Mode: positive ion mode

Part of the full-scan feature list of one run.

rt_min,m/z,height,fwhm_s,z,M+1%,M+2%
15.27,465.273,2.0e1,5,-,-,-
15.27,313.918,2.0e1,7,-,-,-
15.27,590.251,1.9e1,6,-,-,-
15.27,247.893,1.3e1,7,-,-,-
15.27,605.549,1.3e1,5,-,-,-
15.27,623.647,1.2e1,6,-,-,-
15.27,666.668,1.2e1,5,-,-,-
15.28,506.481,1.9e1,5,-,-,-
15.28,496.497,1.6e1,3,-,-,-
15.28,577.555,1.4e1,5,-,-,-
15.29,284.918,4.7e1,23,-,-,-
15.29,560.134,3.5e1,5,-,-,-
15.29,100.960,1.8e1,6,-,-,-
15.29,484.493,1.7e1,5,-,-,-
15.29,570.489,1.7e1,3,-,-,-
15.30,373.102,1.9e1,3,-,-,-
15.30,586.529,1.8e1,4,-,-,-
15.30,512.524,1.8e1,5,-,-,-
15.30,520.478,1.6e1,9,-,-,-
15.30,551.550,1.6e1,5,-,-,-
15.30,101.971,8.1e0,4,-,-,-
15.31,559.136,5.2e1,6,-,-,-
15.31,568.191,3.1e1,4,-,-,-
15.31,482.469,2.3e1,3,-,-,-
15.31,450.380,1.2e1,3,-,-,-
15.31,533.483,7.1e0,3,-,-,-
15.31,498.501,1.9e1,5,-,-,-
15.31,554.181,1.9e1,2,-,-,-
15.31,581.586,1.7e1,5,-,-,-
15.32,453.793,3.0e1,8,-,-,-
15.32,548.516,2.9e1,9,-,-,-
15.32,114.020,2.7e1,6,-,-,-
15.32,604.587,2.1e1,3,-,-,-
15.32,506.465,1.8e1,3,-,-,-
15.32,619.624,1.7e1,5,-,-,-
15.32,647.624,1.4e1,3,-,-,-
15.33,524.524,3.6e1,16,-,-,-
15.34,606.601,2.3e1,2,-,-,-
15.34,670.624,1.2e1,4,-,-,-
15.35,564.559,3.0e1,5,-,-,-
15.35,582.602,2.1e1,10,-,-,-
15.35,102.129,2.1e1,18,-,-,-
15.35,598.489,1.4e1,7,-,-,-
15.35,649.653,1.3e1,3,-,-,-
15.36,562.535,2.6e1,3,-,-,-
15.36,520.492,2.3e1,8,-,-,-
15.36,543.204,1.4e1,6,-,-,-
15.36,550.531,3.7e1,3,-,-,-
15.36,536.523,3.3e1,5,-,-,-
15.36,638.653,2.6e1,5,-,-,-
15.36,560.528,2.4e1,8,-,-,-
15.36,567.559,1.6e1,5,-,-,-
15.36,246.883,1.0e1,7,-,-,-
15.36,154.966,1.0e1,5,-,-,-
15.37,182.192,1.7e1,5,-,-,-
15.37,598.630,1.4e1,4,-,-,-
15.37,185.991,1.4e1,3,-,-,-
15.37,472.474,9.1e0,4,-,-,-
15.38,522.515,3.2e1,8,-,-,-
15.38,117.964,2.3e1,16,-,-,-
15.38,619.605,1.8e1,3,-,-,-
15.39,317.287,2.9e1,5,-,-,-
15.39,568.587,2.8e1,5,-,-,-
15.39,609.612,2.2e1,6,-,-,-
15.39,588.557,2.1e1,8,-,-,-
15.39,494.475,1.9e1,6,3,100,-
15.39,485.294,1.8e1,6,-,-,-
15.39,447.257,1.7e1,5,-,-,-
15.39,577.557,1.7e1,4,-,-,-
15.39,680.693,1.5e1,3,-,-,-
15.39,113.518,1.2e1,5,-,-,-
15.39,100.969,8.7e0,4,-,-,-
15.39,486.509,8.1e0,5,-,-,-
15.40,245.889,3.4e1,5,-,-,-
15.40,138.983,3.1e1,4,-,-,-
15.40,927.238,1.7e1,3,-,-,-
15.40,103.964,1.7e1,5,-,-,-
15.40,644.619,1.5e1,4,-,-,-
15.40,480.446,1.3e1,6,-,-,-
15.40,147.948,1.1e1,3,-,-,-
15.40,539.536,1.1e1,4,-,-,-
15.41,594.596,2.7e1,3,-,-,-
15.41,313.911,1.8e1,8,-,-,-
15.41,601.550,1.1e1,3,-,-,-
15.41,640.668,1.1e1,5,-,-,-
15.42,624.639,2.4e1,4,-,-,-
15.42,183.965,1.7e1,12,-,-,-
15.42,113.515,9.1e0,4,-,-,-
15.42,215.893,7.1e0,5,-,-,-
15.42,284.921,3.8e1,5,-,-,-
15.42,538.534,3.3e1,4,-,-,-
15.42,510.504,3.0e1,4,-,-,-
15.42,578.578,2.8e1,3,-,-,-
15.42,648.657,2.5e1,5,-,-,-
15.42,504.459,1.6e1,4,-,-,-
15.42,337.279,1.3e1,5,-,-,-
15.43,590.580,2.7e1,7,-,-,-
15.43,646.631,2.4e1,15,-,-,-
15.43,635.637,1.9e1,6,-,-,-
15.43,670.632,1.2e1,6,-,-,-
15.43,112.088,1.0e1,8,-,-,-
15.44,540.557,2.5e1,8,-,-,-
15.44,496.487,2.0e1,6,-,-,-
15.44,656.610,1.2e1,4,-,-,-
15.44,547.504,1.1e1,9,-,-,-
15.44,102.507,1.1e1,10,-,-,-
15.44,589.594,9.2e0,5,-,-,-
15.45,622.632,2.8e1,3,-,-,-
15.46,286.911,2.2e1,5,-,-,-
15.46,532.479,2.0e1,6,-,-,-
15.46,565.561,1.7e1,5,-,-,-
15.47,564.549,4.1e1,11,-,-,-
15.47,618.609,2.9e1,8,-,-,-
15.47,240.881,6.8e0,3,-,-,-
15.47,562.541,3.2e1,6,-,-,-
15.47,574.545,2.6e1,3,-,-,-
15.47,662.663,2.2e1,4,-,-,-
15.47,156.995,1.6e1,6,-,-,-
15.47,113.521,1.4e1,5,-,-,-
15.47,113.963,1.2e1,6,-,-,-
15.47,314.276,1.1e1,4,-,-,-
15.48,606.604,3.2e1,6,-,-,-
15.48,620.609,2.8e1,5,-,-,-
15.48,540.549,2.7e1,6,-,-,-
15.48,594.607,2.7e1,3,-,-,-
15.48,623.625,2.5e1,4,-,-,-
15.48,616.589,1.9e1,5,-,-,-
15.48,555.567,1.5e1,6,-,-,-
15.48,651.664,1.5e1,4,-,-,-
15.48,700.671,1.4e1,4,-,-,-
15.48,102.128,1.3e1,6,-,-,-
15.49,550.542,4.7e1,9,-,-,-
15.49,245.888,3.2e1,4,-,-,-
15.49,536.523,2.9e1,3,-,-,-
15.49,541.214,2.6e1,7,-,-,-
15.49,494.478,1.7e1,4,-,-,-
15.50,622.614,3.2e1,4,-,-,-
15.50,508.489,2.4e1,6,-,-,-
15.50,317.283,2.3e1,5,-,-,-
15.50,470.474,1.1e1,5,-,-,-
15.50,224.993,1.1e1,8,-,-,-
15.51,562.529,3.2e1,6,1,59,-
15.51,568.580,2.5e1,6,-,-,-
15.51,508.271,2.2e1,5,-,-,-
15.51,114.020,1.9e1,4,-,-,-
15.51,647.631,1.2e1,5,-,-,-
15.51,124.083,8.1e0,5,-,-,-
15.52,115.968,3.4e1,16,-,-,-
15.52,610.631,2.4e1,4,-,-,-
15.52,597.609,1.5e1,4,-,-,-
15.53,223.994,3.9e1,3,-,-,-
15.53,337.268,1.6e1,5,-,-,-
15.53,516.464,1.0e1,5,-,-,-
15.53,548.520,3.9e1,6,-,-,-
15.53,538.544,3.8e1,8,-,-,-
15.53,715.215,2.0e1,4,-,-,-
15.53,532.491,1.7e1,6,-,-,-
15.53,577.542,1.3e1,6,-,-,-
15.54,538.539,4.3e1,16,-,-,-
15.54,578.572,3.7e1,3,-,-,-
15.54,616.576,2.7e1,4,-,-,-
15.54,215.128,1.0e1,6,-,-,-
15.54,492.470,9.1e0,6,-,-,-
15.55,604.588,3.0e1,7,-,-,-
15.55,138.977,1.9e1,3,-,-,-
15.55,103.960,1.5e1,5,-,-,-
15.55,702.681,1.2e1,9,-,-,-
15.55,495.467,8.1e0,6,-,-,-
15.55,109.516,8.1e0,4,-,-,-
15.56,507.283,4.5e1,6,-,-,-
15.56,145.960,4.0e1,5,-,-,-
15.56,594.597,3.0e1,6,-,-,-
15.56,632.619,2.7e1,7,1,59,-
15.56,522.501,2.6e1,5,-,-,-
15.56,114.016,1.9e1,3,-,-,-
15.56,561.516,1.6e1,9,-,-,-
15.56,507.497,1.1e1,5,-,-,-
15.56,113.517,1.1e1,8,-,-,-
15.56,456.449,8.9e0,4,-,-,-
15.57,609.603,2.1e1,4,-,-,-
15.57,494.484,1.8e1,3,-,-,-
15.57,594.291,9.1e0,4,-,-,-
15.58,580.595,3.5e1,4,-,-,-
15.58,146.987,2.3e1,6,-,-,-
15.58,678.689,1.6e1,4,-,-,-
15.58,182.192,1.5e1,3,-,-,-
15.58,136.024,1.2e1,6,-,-,-
15.58,594.586,3.3e1,5,-,-,-
15.58,453.786,2.1e1,10,-,-,-
15.58,273.172,1.8e1,5,-,-,-
15.58,102.128,1.5e1,4,-,-,-
15.58,509.478,1.5e1,5,-,-,-
15.59,536.521,3.4e1,5,-,-,-
15.59,568.587,3.3e1,4,1,30,-
15.59,540.546,3.0e1,5,-,-,-
15.59,634.628,2.9e1,6,-,-,-
15.59,674.666,1.9e1,9,-,-,-
15.59,498.513,1.3e1,4,-,-,-
15.59,544.509,1.3e1,3,-,-,-
15.60,384.351,4.9e1,3,-,-,-
15.60,608.604,2.9e1,3,-,-,-
15.60,565.555,2.4e1,3,-,-,-
15.60,509.490,1.2e1,4,-,-,-
15.61,182.967,5.3e1,7,-,-,-
15.61,560.519,2.4e1,3,-,-,-
15.61,596.616,2.4e1,3,-,-,-
15.61,532.470,1.9e1,5,-,-,-
15.61,927.260,1.8e1,4,-,-,-
15.61,637.657,1.4e1,5,-,-,-
15.61,228.202,9.1e0,4,-,-,-
15.63,284.919,3.6e1,8,-,-,-
15.63,620.610,3.0e1,3,-,-,-
15.63,635.627,2.0e1,5,-,-,-
15.63,690.687,2.0e1,5,-,-,-
15.63,542.560,1.8e1,4,-,-,-
15.63,579.579,1.8e1,3,-,-,-
15.63,337.281,1.5e1,8,-,-,-
15.64,524.529,3.5e1,3,-,-,-
15.64,145.958,2.9e1,12,-,-,-
15.64,652.669,2.5e1,7,-,-,-
15.64,619.609,2.3e1,4,-,-,-
15.64,142.993,2.2e1,9,-,-,-
15.64,158.966,1.4e1,5,-,-,-
15.64,183.967,1.2e1,2,-,-,-
15.64,146.983,3.0e1,7,-,-,-
15.64,634.622,2.8e1,5,-,-,-
15.64,102.135,2.2e1,3,-,-,-
15.64,508.503,2.0e1,6,-,-,-
15.64,549.526,1.6e1,11,-,-,-
15.64,598.512,1.5e1,5,-,-,-
15.65,610.628,3.5e1,8,-,-,-
15.66,140.998,5.2e1,13,-,-,-
15.66,624.651,2.8e1,4,-,-,-
15.66,582.580,2.3e1,6,-,-,-
15.66,520.487,1.9e1,4,-,-,-
15.66,535.497,1.5e1,8,-,-,-
15.66,589.566,1.3e1,5,-,-,-
15.66,167.988,6.6e0,5,-,-,-
15.67,526.539,3.2e1,8,-,-,-
15.67,101.509,2.7e1,14,-,-,-
15.67,587.545,1.9e1,7,-,-,-
15.67,555.569,1.7e1,5,-,-,-
15.67,113.968,1.0e1,3,-,-,-
15.68,245.886,3.6e1,5,-,-,-
15.68,632.607,2.4e1,7,-,-,-
15.68,569.589,2.3e1,4,-,-,-
15.68,611.617,2.0e1,7,-,-,-
15.68,102.097,7.1e0,8,-,-,-
15.68,185.984,6.4e0,6,-,-,-
15.68,101.969,6.1e0,7,-,-,-
15.69,594.599,3.0e1,5,-,-,-
15.69,548.514,2.9e1,5,-,-,-
15.69,635.640,1.6e1,5,-,-,-
15.69,188.973,8.1e0,9,-,-,-
15.69,562.529,3.0e1,6,-,-,-
15.69,567.562,2.8e1,5,-,-,-
15.69,607.610,1.9e1,4,-,-,-
15.69,589.528,1.3e1,5,-,-,-
15.69,114.018,1.3e1,7,-,-,-
15.69,561.528,1.2e1,8,-,-,-
15.69,470.485,1.1e1,5,-,-,-
15.70,524.512,3.3e1,4,-,-,-
15.70,648.640,2.5e1,4,-,-,-
15.70,642.607,2.1e1,11,-,-,-
15.70,508.479,2.0e1,4,-,-,-
15.70,617.603,2.0e1,5,-,-,-
15.70,482.482,1.7e1,5,-,-,-
15.71,758.493,4.3e1,3,-,-,-
15.71,562.546,3.6e1,11,-,-,-
15.71,550.536,3.4e1,5,-,-,-
15.71,554.568,3.3e1,4,-,-,-
15.71,546.517,2.3e1,5,-,-,-
15.71,537.526,1.6e1,7,-,-,-
15.71,597.616,1.4e1,3,-,-,-
15.71,466.431,9.9e0,6,-,-,-
15.71,707.490,9.1e0,3,-,-,-
15.72,581.584,2.6e1,9,-,-,-
15.72,704.712,1.3e1,7,-,-,-
15.72,680.703,1.2e1,4,-,-,-
15.72,140.969,1.2e1,4,-,-,-
15.72,158.969,1.1e1,5,-,-,-
15.73,544.508,8.1e0,3,-,-,-
15.73,137.967,8.1e0,3,-,-,-
15.74,786.517,3.4e1,5,-,-,-
15.74,632.616,3.1e1,5,-,-,-
15.74,510.502,2.9e1,4,-,-,-
15.74,579.574,2.5e1,4,-,-,-
15.74,617.586,2.4e1,8,-,-,-
15.74,539.541,2.4e1,4,-,-,-
15.74,663.660,1.6e1,5,-,-,-
15.75,606.602,4.0e1,6,-,-,-
15.75,540.549,3.7e1,9,-,-,-
15.75,560.521,2.5e1,6,-,-,-
15.75,553.548,2.5e1,6,-,-,-
15.75,575.532,2.3e1,5,-,-,-
15.75,715.209,1.9e1,18,-,-,-
15.75,589.553,1.6e1,4,-,-,-
15.75,566.569,4.9e1,18,1,48,-
15.75,604.583,4.2e1,11,-,-,-
15.75,555.565,1.9e1,3,-,-,-
15.76,354.199,5.3e1,4,1,19,-
15.76,578.564,4.5e1,4,-,-,-
15.76,223.993,3.7e1,11,-,-,-
15.76,398.228,2.5e1,2,-,-,-
15.76,138.984,2.4e1,5,-,-,-
15.76,577.548,2.2e1,8,-,-,-
15.76,700.665,2.0e1,6,-,-,-
15.76,561.517,1.8e1,4,-,-,-
15.76,273.176,1.6e1,5,-,-,-
15.76,495.471,1.1e1,6,-,-,-
15.77,552.549,4.4e1,11,-,-,-
15.77,622.635,4.4e1,7,-,-,-
15.77,520.492,2.6e1,4,-,-,-
15.77,534.521,2.2e1,5,-,-,-
15.77,619.601,2.2e1,5,-,-,-
15.78,635.627,2.8e1,7,-,-,-
15.79,636.641,3.7e1,11,-,-,-
15.79,365.114,1.7e1,8,-,-,-
15.79,157.088,1.1e1,9,-,-,-
15.79,687.651,9.8e0,5,-,-,-
15.80,580.590,4.3e1,13,-,-,-
15.80,616.576,2.7e1,6,-,-,-
15.80,602.566,2.6e1,4,-,-,-
15.80,142.992,2.1e1,6,-,-,-
15.80,498.510,1.7e1,5,-,-,-
15.80,165.996,1.7e1,4,-,-,-
15.80,706.638,9.5e0,4,-,-,-
15.80,257.247,7.1e0,4,-,-,-
15.80,113.518,7.1e0,7,-,-,-
15.80,536.519,3.2e1,9,-,-,-
15.80,600.554,2.2e1,7,-,-,-
15.80,286.908,1.5e1,6,-,-,-
15.80,531.372,1.2e1,5,-,-,-
15.80,494.806,1.1e1,4,-,-,-
15.81,522.516,2.8e1,3,-,-,-
15.81,642.589,2.0e1,3,-,-,-
15.81,659.624,1.3e1,4,-,-,-
15.81,612.646,1.3e1,5,-,-,-
15.82,578.572,4.9e1,12,-,-,-
15.82,182.966,4.7e1,17,-,-,-
15.82,620.612,4.1e1,5,-,-,-
15.82,548.523,3.5e1,11,-,-,-
15.82,716.718,1.3e1,7,-,-,-
15.83,606.592,3.2e1,3,-,-,-
15.83,186.982,3.1e1,8,-,-,-
15.83,526.529,2.9e1,6,-,-,-
15.83,534.513,2.9e1,17,-,-,-
15.83,652.677,2.6e1,3,-,-,-
15.83,537.519,2.0e1,3,-,-,-
15.83,702.676,1.6e1,4,-,-,-
15.83,215.132,1.1e1,8,-,-,-
15.84,223.991,3.3e1,5,-,-,-
15.84,599.546,1.8e1,5,-,-,-
15.84,170.099,1.2e1,6,-,-,-
15.84,117.971,7.1e0,4,-,-,-
15.85,551.538,2.7e1,5,-,-,-
15.85,512.531,2.1e1,8,-,-,-
15.85,677.687,1.1e1,4,-,-,-
15.86,662.659,3.2e1,16,-,-,-
15.86,609.605,2.7e1,5,-,-,-
15.86,581.577,2.2e1,5,-,-,-
15.86,621.607,2.1e1,3,-,-,-
15.86,592.586,4.5e1,11,-,-,-
15.86,182.193,2.4e1,6,-,-,-
15.86,591.574,2.2e1,8,-,-,-
15.86,100.961,1.2e1,3,-,-,-
15.86,557.488,9.1e0,3,-,-,-
15.87,564.556,5.4e1,9,-,-,-
15.87,380.217,2.8e1,3,-,-,-
15.87,637.653,2.4e1,3,-,-,-
15.87,686.650,2.0e1,5,-,-,-
15.87,560.518,1.9e1,10,-,-,-
15.87,586.517,1.5e1,4,-,-,-
15.87,385.253,1.0e1,6,-,-,-
15.88,563.549,2.0e1,7,-,-,-
15.88,589.556,1.9e1,5,-,-,-
15.88,603.562,1.8e1,5,-,-,-
15.88,518.481,1.0e1,6,-,-,-
15.88,110.019,7.1e0,3,-,-,-
15.89,633.614,2.5e1,6,-,-,-
15.89,625.650,1.9e1,4,-,-,-
15.89,525.520,1.7e1,5,-,-,-
15.90,565.553,3.2e1,10,-,-,-
15.90,588.548,2.8e1,6,-,-,-
15.90,498.506,1.7e1,6,-,-,-
15.90,703.716,1.4e1,4,-,-,-
15.90,716.698,1.1e1,4,-,-,-
15.90,112.089,1.1e1,4,-,-,-
15.90,450.373,8.8e0,3,-,-,-
15.91,538.544,4.1e1,5,-,-,-
15.91,618.607,3.9e1,7,-,-,-
15.91,624.633,3.1e1,5,-,-,-
15.91,646.641,2.7e1,6,-,-,-
15.91,644.620,2.5e1,7,-,-,-
15.91,635.646,2.3e1,4,-,-,-
15.91,558.506,1.6e1,9,-,-,-
15.91,608.608,4.4e1,5,1,60,-
15.91,610.638,2.8e1,5,-,-,-
15.91,704.703,1.6e1,3,-,-,-
15.91,138.986,1.3e1,4,-,-,-
